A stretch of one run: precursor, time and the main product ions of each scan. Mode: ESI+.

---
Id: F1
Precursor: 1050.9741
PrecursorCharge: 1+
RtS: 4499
mz: [587.7501,639.8098,675.9247,703.7334,721.5620,756.7014,765.9009,812.4863,872.8325,933.6232,965.8059,973.5228,1033.5480,1034.1487]
y: [96,135,88,290,51,50,69,58,47,54,282,57,491,999]

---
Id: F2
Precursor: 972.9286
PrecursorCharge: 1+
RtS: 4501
mz: [366.3226,519.3875,621.7973,627.7799,648.8401,658.8006,687.9720,709.6473,794.6595,810.7950,836.6022,888.2612,929.8346,954.8693]
y: [278,309,999,620,456,353,315,530,559,295,392,325,282,687]

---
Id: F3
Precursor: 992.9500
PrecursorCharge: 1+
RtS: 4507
mz: [578.5611,579.5706,605.6304,606.6031,607.6284,665.7831,689.7795,690.7119,691.7513,692.7169,693.7380,718.8038,719.7619,975.9293]
y: [256,261,169,592,591,93,167,606,999,507,604,289,347,181]

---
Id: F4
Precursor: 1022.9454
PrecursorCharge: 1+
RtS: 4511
mz: [626.6385,648.5749,665.9315,677.7815,686.7665,721.8257,735.9355,737.9342,738.7239,739.7847,740.6653,742.5068,1005.1766,1006.0727]
y: [123,113,155,999,121,222,129,137,243,116,250,154,264,429]

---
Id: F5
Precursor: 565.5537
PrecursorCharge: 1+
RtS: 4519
mz: [127.1362,151.1044,239.2633,253.2820,258.2150,281.3253,291.3406,297.3005,299.2735,309.2946,313.1283,327.3894,547.6407,548.4737]
y: [139,91,227,442,99,372,108,370,162,999,101,111,324,219]

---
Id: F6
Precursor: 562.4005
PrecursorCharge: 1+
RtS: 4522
mz: [168.2000,279.2703,283.1941,284.0488,431.1528,436.3936,462.4599,464.4669,475.1890,520.3929,526.5555,527.5222,544.4951,545.3836]
y: [80,172,71,64,64,184,74,64,103,66,89,134,999,599]

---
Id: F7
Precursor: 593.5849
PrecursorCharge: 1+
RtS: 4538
mz: [141.1600,155.2044,169.0918,183.1062,221.1385,253.2631,309.3206,325.3548,327.3880,355.8895,459.1005,575.5549,576.4414,585.2081]
y: [208,115,289,168,142,375,999,264,240,157,145,467,317,973]

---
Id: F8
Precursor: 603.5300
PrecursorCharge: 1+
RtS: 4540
mz: [135.1181,247.2326,263.3157,265.2428,267.2934,319.2630,321.3360,339.3290,341.3126,445.2650,529.7134,547.6280,585.4987,586.5909]
y: [76,134,110,999,75,99,189,126,392,66,87,105,175,97]

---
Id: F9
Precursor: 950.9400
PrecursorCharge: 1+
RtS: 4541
mz: [551.5516,565.6540,649.7237,663.7490,669.6132,676.7926,677.8039,691.7529,695.7167,932.8182,933.9023]
y: [480,200,120,141,58,51,999,124,60,69,102]

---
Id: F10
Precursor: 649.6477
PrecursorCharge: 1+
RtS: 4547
mz: [141.1627,155.1924,169.1850,183.1907,197.2401,225.2369,239.1706,267.3222,281.2532,297.2329,337.3405,375.4204,393.4016,631.7091]
y: [220,373,332,292,295,260,500,217,240,378,554,771,999,390]

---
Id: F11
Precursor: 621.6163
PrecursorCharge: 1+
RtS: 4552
mz: [113.1531,141.1619,155.0726,169.2198,183.1497,211.1799,225.2477,239.2137,267.2415,297.2831,309.3281,365.4411,603.6603,604.5870]
y: [154,273,397,425,191,377,407,573,102,457,394,999,221,141]

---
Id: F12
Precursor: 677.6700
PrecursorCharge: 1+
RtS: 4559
mz: [239.2808,253.1584,308.2916,325.3672,375.4645,392.4360,393.4487,420.5158,421.2951,617.3886,621.5188,659.6474,660.4785,661.4666]
y: [184,145,159,144,327,999,617,250,189,263,316,749,548,236]

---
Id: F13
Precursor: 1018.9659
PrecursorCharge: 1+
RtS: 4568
mz: [605.6192,633.6426,635.7616,661.6703,663.6894,689.7194,691.7503,717.7535,719.8222,745.8406,1002.1218]
y: [868,320,43,67,52,236,160,999,706,113,76]

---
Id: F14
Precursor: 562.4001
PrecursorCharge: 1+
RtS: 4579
mz: [149.0319,224.1812,264.2681,280.1443,396.0379,400.3840,418.2707,435.3418,437.3657,516.5508,520.4017,527.5015,544.4949,545.4766]
y: [119,104,89,180,82,96,132,85,107,202,104,182,999,928]

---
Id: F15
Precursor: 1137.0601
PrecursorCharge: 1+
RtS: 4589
mz: [834.0818,834.9717,835.9456,861.9740,862.8902,863.8965]
y: [78,200,292,105,580,999]

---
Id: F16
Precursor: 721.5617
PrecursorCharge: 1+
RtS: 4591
mz: [143.8450,176.8684,176.9448,184.0731,185.0764,193.1436,334.7152,433.5001,455.5378,483.8174,595.3254]
y: [44,47,48,999,165,47,51,60,50,49,65]

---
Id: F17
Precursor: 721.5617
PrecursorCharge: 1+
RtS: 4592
mz: [184.1165,185.0404,469.2525,581.4468,592.5565,595.4543,597.6402,606.4174,623.6422,660.8675,661.5513,702.6826,703.7692,704.5947]
y: [699,210,156,110,101,980,291,999,278,167,381,119,533,454]

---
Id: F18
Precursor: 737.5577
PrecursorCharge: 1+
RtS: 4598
mz: [211.1231,215.1193,263.2763,465.5001,475.2231,519.3448,583.6800,591.5958,601.5489,613.5574,663.6824,677.8262,719.9139,720.6608]
y: [73,87,999,95,202,93,138,87,215,147,173,81,112,117]

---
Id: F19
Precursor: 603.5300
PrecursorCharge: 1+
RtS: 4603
mz: [135.0613,149.0855,177.1977,247.2000,263.2845,265.2598,319.3158,321.3159,339.2406,341.2937,529.6197,547.5355,585.6272,586.4974]
y: [97,61,88,140,137,999,164,283,121,522,196,125,118,100]

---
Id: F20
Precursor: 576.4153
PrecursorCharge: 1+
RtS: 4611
mz: [161.0982,237.2322,320.3474,339.3191,421.8247,475.3470,516.1816,517.4311,541.0073,541.8346,546.7706,558.4614,559.4399,560.2579]
y: [135,152,163,425,269,244,198,141,277,200,200,919,999,146]

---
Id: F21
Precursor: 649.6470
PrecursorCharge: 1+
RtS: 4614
mz: [141.1843,155.1960,169.1735,179.1647,211.2440,225.2234,253.2791,297.2642,298.2449,337.3977,593.4781,631.6008,632.6175,633.4662]
y: [431,532,534,222,631,726,685,999,230,743,290,803,513,178]

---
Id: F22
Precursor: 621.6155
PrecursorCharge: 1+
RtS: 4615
mz: [183.1636,197.2230,239.2734,253.2289,281.3005,291.2595,309.3310,325.3765,337.3145,351.4033,365.4441,565.5022,603.5989,604.4889]
y: [486,269,226,236,512,215,545,501,999,248,257,241,670,227]

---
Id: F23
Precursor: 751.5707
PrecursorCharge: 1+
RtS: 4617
mz: [361.3481,362.3510,364.3944,365.2927,387.3174,388.3134,390.3379,391.3425,392.4669,393.3619,480.4323,610.7572,627.6436,733.6868]
y: [416,392,838,789,290,513,457,758,280,363,209,159,283,999]

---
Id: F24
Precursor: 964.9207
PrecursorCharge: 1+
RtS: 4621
mz: [579.6045,663.7388,691.7278]
y: [797,999,483]

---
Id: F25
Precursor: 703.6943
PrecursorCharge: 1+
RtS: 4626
mz: [184.0550,339.4139,364.2995,365.2606,401.4779,419.4498,685.6118,686.5417,703.6862]
y: [999,54,70,80,80,145,170,71,78]

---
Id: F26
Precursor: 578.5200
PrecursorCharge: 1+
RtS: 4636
mz: [135.0988,149.1318,239.2197,240.2803,247.2509,248.3145,265.3061,266.3044,321.3378,322.2932,453.3163,504.6140,560.4780,569.7220]
y: [221,212,654,369,246,256,999,786,231,332,220,313,268,317]

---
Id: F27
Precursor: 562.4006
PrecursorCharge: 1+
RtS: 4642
mz: [245.2590,254.2799,265.2487,278.2859,284.3137,301.3037,310.2495,502.8054,505.4384,506.6785,527.3455,544.6132,545.4336,556.8340]
y: [106,104,158,140,123,92,151,271,184,128,140,999,472,116]

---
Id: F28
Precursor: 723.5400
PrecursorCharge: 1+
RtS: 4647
mz: [249.2571,364.2828,365.3129,529.5113,577.6026,597.5531,599.5743,600.6978,625.6510,663.7062,664.6656,705.7294]
y: [54,50,77,52,61,66,999,55,123,44,229,229]

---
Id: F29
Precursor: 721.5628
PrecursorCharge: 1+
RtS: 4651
mz: [184.0659,185.0276,268.1924,469.2588,585.4438,595.3300,597.6198,606.4998,623.4649,661.5721,686.8956,692.2284,703.6558,704.6969]
y: [999,142,104,301,127,917,275,639,142,735,186,106,404,507]

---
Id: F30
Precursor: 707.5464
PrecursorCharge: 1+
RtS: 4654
mz: [184.0505,185.1647,339.3841,507.5952,581.4679,583.6830,592.0229,634.4900,647.5790,689.5922]
y: [999,270,55,51,200,84,50,68,79,278]

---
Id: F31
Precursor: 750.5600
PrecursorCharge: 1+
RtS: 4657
mz: [359.3198,361.3016,364.3308,365.3712,386.4228,387.3623,390.2990,392.2852,609.6548,626.7230,652.7553,707.5730,714.3400,732.8265]
y: [63,124,999,46,46,389,711,263,126,54,51,150,47,482]

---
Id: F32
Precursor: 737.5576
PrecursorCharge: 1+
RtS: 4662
mz: [263.2888,323.3356,466.3514,473.3367,475.4796,552.5936,573.3875,601.4694,611.5632,613.4998,663.5265,672.4936,705.3103,720.0261]
y: [999,78,100,95,179,80,111,415,84,159,237,112,161,249]

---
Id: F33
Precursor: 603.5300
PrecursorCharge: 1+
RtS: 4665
mz: [161.1362,263.2259,265.2542,266.3228,267.3056,319.3591,321.3354,339.3496,341.3832,529.6521,547.4910,578.8973,585.5687,586.5336]
y: [73,163,999,116,84,210,365,113,554,147,69,72,137,170]

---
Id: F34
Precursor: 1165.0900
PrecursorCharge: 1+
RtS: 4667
mz: [861.9308,862.8843,863.8797,889.9277,891.0433,891.9932]
y: [131,691,958,112,524,999]

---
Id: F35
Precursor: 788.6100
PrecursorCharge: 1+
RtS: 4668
mz: [184.0309,184.9600,560.5138,603.6113,604.3307,607.4835,647.6402,648.5076,652.3917,729.6670,745.6498,746.6525,770.4030,771.6336]
y: [999,62,71,521,53,55,202,67,50,193,296,65,67,159]

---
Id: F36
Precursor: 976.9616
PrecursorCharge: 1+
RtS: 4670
mz: [485.0953,655.5829,675.7568,677.6957,703.7817,731.8431,834.0063,840.9833,841.6729,891.5830,892.5580,932.5502,958.9259,959.9922]
y: [360,454,437,609,951,702,691,363,571,386,996,409,999,438]

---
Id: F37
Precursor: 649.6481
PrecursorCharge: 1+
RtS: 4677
mz: [141.1199,155.1945,169.1871,183.2286,197.2448,309.3278,325.3566,339.3653,347.3688,366.3937,593.4565,631.1018,631.7765,632.6859]
y: [260,224,392,410,408,666,519,119,636,126,187,144,999,591]

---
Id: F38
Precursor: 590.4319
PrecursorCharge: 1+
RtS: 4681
mz: [555.5473,560.3825,572.6067,573.4086]
y: [46,60,160,999]

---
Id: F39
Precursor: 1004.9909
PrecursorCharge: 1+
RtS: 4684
mz: [563.4869,674.8563,704.0034,705.8594,719.5979,731.8607,743.6379,868.7328,873.8085,875.7487,919.7011,920.6985,986.2200,987.2236]
y: [281,586,325,363,300,577,204,787,323,253,999,328,251,822]

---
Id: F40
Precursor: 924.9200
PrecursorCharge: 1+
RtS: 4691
mz: [577.6401,603.6685,605.7763,625.7307,641.8743,642.6845,651.8108,665.7217,811.6035,823.5962,839.7386,889.9457,906.5655,907.7639]
y: [337,212,369,212,156,333,282,691,161,183,449,173,405,999]

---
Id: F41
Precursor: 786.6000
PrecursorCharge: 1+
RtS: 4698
mz: [184.0179,768.5806]
y: [999,58]

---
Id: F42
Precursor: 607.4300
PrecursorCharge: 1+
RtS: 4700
mz: [247.2277,265.2979,267.2565,322.3485,495.4090,551.3565,552.0949,589.6308,598.7388]
y: [56,179,194,67,147,999,44,41,135]

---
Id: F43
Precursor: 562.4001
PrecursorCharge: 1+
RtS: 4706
mz: [190.1295,262.2952,268.2822,365.3306,427.3375,460.4449,492.4962,502.5207,503.6094,516.4592,517.5876,544.5731,545.5720,552.0007]
y: [103,104,112,143,134,172,162,167,107,131,107,999,514,111]

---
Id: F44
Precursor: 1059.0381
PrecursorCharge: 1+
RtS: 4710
mz: [511.7638,535.5886,602.0484,641.4571,761.5918,773.7748,775.9129,787.6655,807.6550,819.5287,876.6080,927.9169,1040.4037,1041.2021]
y: [430,253,393,485,564,240,245,330,288,351,239,681,999,902]

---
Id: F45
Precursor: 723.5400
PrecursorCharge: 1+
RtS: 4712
mz: [249.2247,365.3511,480.5845,516.3406,577.7131,593.4466,599.6227,600.4470,625.7416,663.9041,664.6936,688.3828,705.8210,706.6583]
y: [48,101,56,51,78,51,999,85,122,56,137,57,165,166]

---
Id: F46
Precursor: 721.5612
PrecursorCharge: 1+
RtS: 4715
mz: [184.1307,533.7385,580.8710,595.4222,596.3909,597.5538,605.9236,606.5654,647.5710,657.4232,661.6006,703.6899,704.5818,713.2185]
y: [575,69,141,999,103,260,175,633,86,75,400,312,274,131]

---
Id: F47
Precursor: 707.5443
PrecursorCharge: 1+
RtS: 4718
mz: [183.9968,185.0403,320.2517,409.5017,482.5182,501.7430,580.4902,581.5677,583.6904,592.4377,647.5670,648.4306,665.2271,689.4789]
y: [999,234,57,89,57,54,57,94,118,255,56,49,94,281]

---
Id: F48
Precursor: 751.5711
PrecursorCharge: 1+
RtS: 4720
mz: [277.3007,361.3538,364.3320,365.3262,387.3526,388.4484,390.3448,391.2993,392.3126,393.4346,627.6243,653.6942,723.5499,733.7796]
y: [733,652,958,769,651,305,999,834,804,543,919,368,256,755]

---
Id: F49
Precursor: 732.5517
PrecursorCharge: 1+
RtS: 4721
mz: [183.9934,591.6082,714.2017]
y: [999,60,69]

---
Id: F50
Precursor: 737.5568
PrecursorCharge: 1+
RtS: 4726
mz: [301.3409,319.3548,438.6864,455.3318,475.3690,519.3840,596.8505,601.6614,613.6999,625.6180,663.5244,718.9137,719.8076,720.8104]
y: [345,223,279,230,936,891,278,330,257,292,324,294,999,401]

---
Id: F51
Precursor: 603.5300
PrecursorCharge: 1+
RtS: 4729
mz: [135.0662,177.1342,247.2791,263.3073,265.2257,313.3166,319.1834,321.2782,333.2128,339.3528,341.3452,529.5773,585.5566,586.4495]
y: [48,56,160,79,999,69,116,257,55,86,483,151,53,117]

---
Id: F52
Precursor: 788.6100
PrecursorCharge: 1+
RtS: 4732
mz: [184.0304,185.0292,505.4022,603.6513,647.6534,729.6151,730.7116,745.5150,746.6281,770.6936,771.6931]
y: [999,51,55,423,64,75,49,69,47,68,119]

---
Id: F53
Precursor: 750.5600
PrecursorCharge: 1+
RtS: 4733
mz: [359.3809,361.2964,364.3509,366.3643,387.3237,390.3365,392.2990,470.7933,507.5691,609.6997,626.5140,663.7389,707.7802,732.7189]
y: [62,259,999,70,436,708,212,59,73,240,118,49,105,519]

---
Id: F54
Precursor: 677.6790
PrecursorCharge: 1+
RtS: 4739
mz: [184.0863,197.2244,225.2715,239.2963,267.3176,285.1635,325.2935,337.4188,375.4480,393.3292,617.5185,621.5450,659.7090,660.4882]
y: [277,285,447,305,414,230,419,529,944,999,800,319,645,685]

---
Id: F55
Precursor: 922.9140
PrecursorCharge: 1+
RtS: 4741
mz: [286.9290,444.2878,537.4852,551.7546,603.7147,621.6636,640.6368,649.7007,663.7547,821.8855,837.6332,848.6863,904.8057,905.6719]
y: [365,370,967,449,498,320,588,999,814,331,467,337,837,627]

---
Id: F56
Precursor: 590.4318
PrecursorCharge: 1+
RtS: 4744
mz: [420.4279,427.3462,447.2251,530.4186,572.5865,573.4337]
y: [45,73,54,65,271,999]

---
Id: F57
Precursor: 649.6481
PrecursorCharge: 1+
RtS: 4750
mz: [169.1653,183.2229,211.2225,253.2939,297.3289,365.4254,375.4029,392.7420,519.4113,537.7130,593.5004,597.1884,631.6709,632.6974]
y: [375,332,284,223,322,193,475,209,287,171,380,169,999,376]

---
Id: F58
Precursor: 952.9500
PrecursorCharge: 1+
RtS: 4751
mz: [396.4800,606.8617,651.0754,653.6741,666.2503,669.7092,691.5315,693.3448,756.9207,816.5964,867.7684,868.6026,934.8399,936.0103]
y: [364,669,378,450,320,338,267,442,269,365,707,403,730,999]

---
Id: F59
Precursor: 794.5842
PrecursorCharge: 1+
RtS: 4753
mz: [184.0808,459.2822,509.4561,521.5541,523.6082,535.5734,537.3946,549.5723,551.6342,653.6492,735.5487,776.6408,777.6906,794.5887]
y: [403,121,90,326,999,155,106,326,97,460,440,120,108,283]

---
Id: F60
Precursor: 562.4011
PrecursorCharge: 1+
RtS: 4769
mz: [254.2217,280.2575,310.2696,330.2467,404.3720,426.1056,436.8328,502.2587,504.5114,524.2877,526.5435,544.5226,545.5375,554.5998]
y: [163,147,136,191,173,288,155,341,134,189,324,999,901,147]

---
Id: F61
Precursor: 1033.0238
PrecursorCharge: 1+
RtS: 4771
mz: [449.2612,459.3274,627.5794,731.8758,733.5518,763.6738,837.0369,876.9023,887.0970,887.9077,896.7740,931.6366,948.5909,998.3595]
y: [228,183,143,175,219,123,126,182,136,152,134,625,999,153]

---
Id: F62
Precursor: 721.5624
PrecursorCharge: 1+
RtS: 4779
mz: [184.0615,469.3297,534.4344,589.1859,595.4182,596.3517,597.6765,606.5543,607.2952,623.6360,659.6273,661.5706,703.4550,704.6161]
y: [808,126,78,78,999,83,503,870,121,98,130,245,117,507]

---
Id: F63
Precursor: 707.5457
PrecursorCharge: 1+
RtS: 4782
mz: [184.1172,185.1144,325.1667,492.6793,499.5684,561.7378,581.4935,583.6563,592.4126,606.5939,609.7010,647.4857,689.6753,698.6340]
y: [999,264,92,76,72,86,116,158,181,95,72,78,269,88]

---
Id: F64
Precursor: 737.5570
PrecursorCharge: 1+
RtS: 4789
mz: [245.3111,263.2260,464.9653,475.3691,589.6727,613.6502,663.5662,664.6664,676.7160,677.6377,695.6138,702.6125,719.0964,719.8020]
y: [90,999,97,94,92,159,195,129,134,94,102,90,85,306]

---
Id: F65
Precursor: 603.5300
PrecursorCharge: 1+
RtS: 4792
mz: [135.1325,149.1304,247.2530,263.3001,265.2887,266.2190,305.2086,319.3456,321.3470,339.4202,341.2980,529.6216,585.6171,586.6004]
y: [113,91,136,98,999,114,68,119,116,84,517,175,87,94]

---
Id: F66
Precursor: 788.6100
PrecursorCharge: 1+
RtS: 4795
mz: [184.0877,184.8904,545.5320,603.6522,604.3782,647.6754,729.7163,745.5836,746.5867,771.0217,771.7803]
y: [999,76,40,262,40,157,239,101,42,111,125]

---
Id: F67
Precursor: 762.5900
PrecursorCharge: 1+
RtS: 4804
mz: [184.0371,185.0473,186.0768,378.3409,519.4451,577.5786,719.5700,744.5079,745.4658]
y: [999,273,109,53,50,241,87,51,68]

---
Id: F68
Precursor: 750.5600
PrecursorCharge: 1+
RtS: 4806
mz: [361.2703,364.3647,385.7676,387.2736,390.2623,392.4154,479.5349,507.6071,540.7241,609.5826,626.6553,691.5723,707.5259,732.6143]
y: [231,999,60,486,826,250,55,65,54,244,151,84,120,746]

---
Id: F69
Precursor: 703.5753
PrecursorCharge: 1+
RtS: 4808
mz: [184.0077,364.3603,365.3508,685.6677]
y: [999,63,95,181]

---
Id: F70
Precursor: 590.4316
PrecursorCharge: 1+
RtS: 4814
mz: [177.1151,221.1403,307.3757,530.1726,554.3643,555.4603,572.5453,573.5289]
y: [62,43,86,45,63,43,275,999]

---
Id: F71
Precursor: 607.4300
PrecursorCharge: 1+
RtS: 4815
mz: [265.3023,266.2266,267.2997,268.2997,495.3431,551.3451,552.0123,589.6470]
y: [164,233,98,116,107,999,70,84]

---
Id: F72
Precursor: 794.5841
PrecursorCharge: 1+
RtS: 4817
mz: [184.1079,437.2988,495.5792,509.5305,521.5673,523.5666,535.5494,537.6125,549.5674,551.6782,577.6015,653.7206,735.7338,777.7156]
y: [414,106,120,139,512,999,181,171,460,217,154,617,256,249]

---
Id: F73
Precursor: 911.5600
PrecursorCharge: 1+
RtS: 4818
mz: [282.9772,629.6402,649.6053,650.5966,651.5968]
y: [337,179,85,91,999]

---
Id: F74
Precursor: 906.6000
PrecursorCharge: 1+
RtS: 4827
mz: [283.2032,284.0196,602.6818,605.6829,607.7174,626.5974,633.7315,645.6073,646.6280,663.8174,725.9489,821.6357,847.7159,888.6469]
y: [245,149,139,269,118,89,273,162,644,93,92,999,262,189]

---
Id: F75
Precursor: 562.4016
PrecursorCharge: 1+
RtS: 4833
mz: [219.2117,280.2734,338.8661,345.2550,369.1612,380.2612,404.4809,457.1602,475.3250,490.3755,507.0199,526.5659,544.4459,545.3907]
y: [157,243,160,182,148,236,202,236,263,201,173,171,999,908]

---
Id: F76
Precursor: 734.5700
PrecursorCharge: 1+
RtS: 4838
mz: [183.9950,184.9899,716.6257,717.9061]
y: [999,84,73,50]

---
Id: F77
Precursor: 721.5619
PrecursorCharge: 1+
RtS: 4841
mz: [112.0356,139.9174,181.8326,184.0731,185.0769,197.0300,239.9585,267.8422,275.6967,302.8885,358.7797,469.1968,702.0106]
y: [47,50,62,999,135,55,60,56,53,64,56,87,55]

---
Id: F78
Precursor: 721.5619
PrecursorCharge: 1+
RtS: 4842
mz: [184.0638,433.7089,459.2632,469.3738,511.6143,580.6234,595.3950,596.3843,597.6353,606.5217,623.6812,661.5711,703.7740,704.6957]
y: [681,102,104,118,76,92,816,112,273,999,84,367,261,205]

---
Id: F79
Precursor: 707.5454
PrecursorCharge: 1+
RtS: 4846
mz: [184.0317,185.0384,580.5480,581.4766,583.6278,585.4655,592.6083,595.5351,606.5022,673.0267,689.6644,690.8032]
y: [999,148,103,113,90,51,119,40,101,45,162,46]

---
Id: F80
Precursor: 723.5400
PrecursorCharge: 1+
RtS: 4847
mz: [360.3868,364.3399,577.7242,597.5923,599.5679,625.6044,652.4004,664.5693,680.5849,705.9336,706.6450]
y: [61,63,98,98,999,107,41,110,97,130,164]

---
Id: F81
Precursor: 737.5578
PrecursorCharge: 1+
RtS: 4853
mz: [245.2086,263.2442,475.4562,485.1304,519.3062,558.3321,601.5638,613.6888,622.4673,625.6781,639.6619,693.7952,719.7894,720.9997]
y: [130,999,175,85,89,83,137,103,87,63,57,96,120,75]

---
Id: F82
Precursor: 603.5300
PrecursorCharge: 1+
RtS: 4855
mz: [135.0430,149.1170,151.1864,247.1800,263.2549,265.2278,267.3200,319.3424,321.3366,339.3001,341.3237,529.6653,585.4783,586.5451]
y: [73,80,72,99,128,999,61,142,249,64,513,117,175,71]

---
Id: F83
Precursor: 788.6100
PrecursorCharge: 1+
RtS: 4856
mz: [184.0478,506.5270,532.5573,603.8082,647.5556,648.5012,729.6673,745.6011,770.4667,771.6077]
y: [999,54,75,246,131,59,129,113,67,83]

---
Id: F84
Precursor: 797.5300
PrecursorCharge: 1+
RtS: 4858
mz: [120.9653,184.0730,195.0020,236.0302,339.2887,361.2717,441.2368,459.2468,797.5253]
y: [88,304,145,43,535,60,251,999,107]

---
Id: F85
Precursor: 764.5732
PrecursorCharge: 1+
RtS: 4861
mz: [184.1202,339.1973,378.3311,467.5117,478.3669,480.3232,493.5173,507.5877,521.5222,530.3372,623.6035,677.4959,705.5714,746.8578]
y: [198,69,188,145,92,74,241,99,175,79,999,82,187,319]

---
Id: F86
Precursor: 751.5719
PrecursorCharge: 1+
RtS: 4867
mz: [277.3377,360.3714,362.3714,364.2927,365.3317,388.3484,390.2631,391.3841,392.4419,393.3548,627.7116,653.6047,691.5466,733.6708]
y: [441,396,478,999,734,684,866,790,320,553,320,266,298,883]

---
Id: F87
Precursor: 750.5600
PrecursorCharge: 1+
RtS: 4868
mz: [361.3616,364.2628,365.3323,366.4078,387.3451,390.2770,392.3246,510.4456,609.5627,626.5806,690.3100,707.7062,723.8782,732.7277]
y: [151,999,123,70,717,845,300,72,310,199,92,90,74,599]

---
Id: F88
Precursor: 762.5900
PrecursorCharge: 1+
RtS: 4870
mz: [184.0094,185.0007,186.0513,378.3767,577.5222,621.5520,719.3876,744.6786,745.8065]
y: [999,263,162,71,304,90,66,136,88]

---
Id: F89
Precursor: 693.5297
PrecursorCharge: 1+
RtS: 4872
mz: [184.0033,185.0410,291.2497,309.3752,310.3043,356.9137,385.7901,409.4306,517.9737,540.9768,637.5414,657.6313,665.6587,675.6026]
y: [999,357,335,497,207,237,210,390,201,236,281,338,295,993]

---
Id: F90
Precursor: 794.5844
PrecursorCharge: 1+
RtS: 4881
mz: [184.1006,495.5779,509.6057,521.5557,523.5600,535.5441,537.6321,549.5739,551.5663,577.6434,653.7106,735.6975,776.6287,777.6868]
y: [345,131,85,421,999,258,163,304,153,90,438,388,181,177]

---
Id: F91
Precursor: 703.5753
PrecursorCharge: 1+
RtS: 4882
mz: [184.0134,364.3358,365.3084,685.6959]
y: [999,121,57,202]

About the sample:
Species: Homo sapiens
Acquired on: LTQ Orbitrap Velos
Preparation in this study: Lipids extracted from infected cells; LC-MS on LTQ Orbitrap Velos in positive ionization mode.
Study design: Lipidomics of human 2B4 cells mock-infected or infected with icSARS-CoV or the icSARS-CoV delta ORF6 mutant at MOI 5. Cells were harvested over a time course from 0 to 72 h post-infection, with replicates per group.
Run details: method: lipidomics, positive ionization, LTQ Orbitrap Velos; time: 48 h post-infection; strain: 2B4; material: cells; dose: MOI 5; treatment: mock infection
Dataset: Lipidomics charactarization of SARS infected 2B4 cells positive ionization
